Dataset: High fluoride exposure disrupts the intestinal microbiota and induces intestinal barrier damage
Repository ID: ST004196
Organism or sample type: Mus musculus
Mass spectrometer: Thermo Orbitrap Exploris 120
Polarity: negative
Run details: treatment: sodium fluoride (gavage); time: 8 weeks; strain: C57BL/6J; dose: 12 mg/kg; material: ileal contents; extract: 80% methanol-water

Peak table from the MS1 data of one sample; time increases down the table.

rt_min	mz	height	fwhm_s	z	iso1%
0.66	197.0218	7.5e5	4	-	-
0.66	78.9187	6.2e5	6	-	-
0.66	407.0950	5.9e5	3	-	-
0.66	197.0121	4.6e5	4	-	-
0.66	285.0643	3.5e5	1	-	-
0.66	164.8358	2.3e6	8	-	-
0.66	928.2764	1.9e6	3	1	39
0.66	132.8675	1.8e6	3	-	-
0.66	134.8648	1.5e6	3	-	-
0.66	400.9448	1.3e6	3	-	-
0.66	258.0741	1.2e6	3	-	-
0.66	772.2433	1.2e6	2	1	39
0.66	726.1188	1.1e6	3	-	-
0.66	740.2450	1.0e6	2	-	-
0.66	152.0020	9.7e5	4	-	-
0.66	218.0664	9.0e5	4	-	-
0.66	202.0352	8.1e5	3	-	-
0.66	933.2922	6.6e5	3	-	-
0.66	708.2252	6.3e5	1	-	-
0.66	525.1199	5.8e5	2	-	-
0.66	259.0124	5.5e5	1	-	-
0.66	797.2487	5.2e5	2	-	-
0.66	373.1347	4.5e5	4	-	-
0.66	702.1526	4.0e5	3	-	-
0.66	85.1367	4.0e5	1	-	-
0.66	166.8328	3.7e5	4	-	-
0.67	585.0844	7.8e5	2	-	-
0.67	442.1196	7.7e5	3	-	-
0.67	158.0455	7.7e5	2	-	-
0.67	824.1825	7.0e5	2	-	-
0.67	387.0705	6.6e5	3	-	-
0.67	604.1726	6.4e5	2	-	-
0.67	209.8334	6.0e5	7	-	-
0.67	371.1187	5.7e5	3	-	-
0.67	656.1703	5.2e5	2	1	61
0.67	269.0541	4.5e5	3	-	-
0.67	134.7857	4.5e5	2	-	-
0.67	199.0188	4.4e5	3	-	-
0.67	213.0168	4.4e5	3	-	-
0.67	458.1137	4.3e5	2	-	-
